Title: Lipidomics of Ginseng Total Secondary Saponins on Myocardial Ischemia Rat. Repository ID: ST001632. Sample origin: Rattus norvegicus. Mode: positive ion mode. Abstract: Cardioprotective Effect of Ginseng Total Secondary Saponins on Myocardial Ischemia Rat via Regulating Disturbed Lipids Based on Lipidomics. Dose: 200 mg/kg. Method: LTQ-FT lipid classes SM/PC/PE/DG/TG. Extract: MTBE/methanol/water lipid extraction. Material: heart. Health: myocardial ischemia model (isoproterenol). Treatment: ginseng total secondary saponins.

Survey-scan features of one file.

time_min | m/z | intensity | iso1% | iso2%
21.14 | 804.545 | 4.9e3 | - | -
21.19 | 927.661 | 4.2e3 | - | -
21.30 | 848.769 | 6.1e3 | - | -
21.33 | 590.237 | 7.5e3 | - | -
21.37 | 794.601 | 5.6e3 | - | -
21.56 | 927.662 | 4.3e3 | - | -
21.56 | 804.546 | 4.2e3 | - | -
21.62 | 815.490 | 4.4e3 | - | -
21.73 | 426.218 | 5.4e3 | - | -
21.77 | 905.680 | 6.0e3 | - | -
21.86 | 447.344 | 2.5e3 | - | -
22.09 | 927.660 | 4.9e3 | - | -
22.10 | 812.655 | 6.1e3 | - | -
22.20 | 590.237 | 8.6e3 | - | -
22.20 | 426.218 | 4.9e3 | - | -
22.33 | 454.292 | 4.7e3 | - | -
22.34 | 876.801 | 4.8e3 | - | -
22.36 | 794.600 | 4.7e3 | - | -
22.38 | 426.217 | 3.8e3 | - | -
22.39 | 812.653 | 5.5e3 | - | -
22.44 | 815.490 | 6.5e3 | - | -
22.46 | 874.786 | 5.7e3 | - | -
22.65 | 794.601 | 6.8e3 | - | -
22.91 | 804.546 | 3.3e3 | - | -
23.02 | 447.344 | 3.4e3 | - | -
23.24 | 815.490 | 5.5e3 | - | -
23.24 | 794.601 | 5.1e3 | - | -
23.31 | 905.680 | 3.1e3 | - | -
23.32 | 810.625 | 5.6e3 | - | -
23.44 | 426.218 | 4.1e3 | - | -
23.49 | 812.654 | 4.4e3 | - | -
23.57 | 813.660 | 4.0e3 | - | -
23.66 | 697.540 | 3.7e3 | - | -
23.73 | 413.266 | 9.8e3 | - | -
23.74 | 717.467 | 4.3e3 | - | -
23.87 | 812.654 | 4.4e3 | - | -
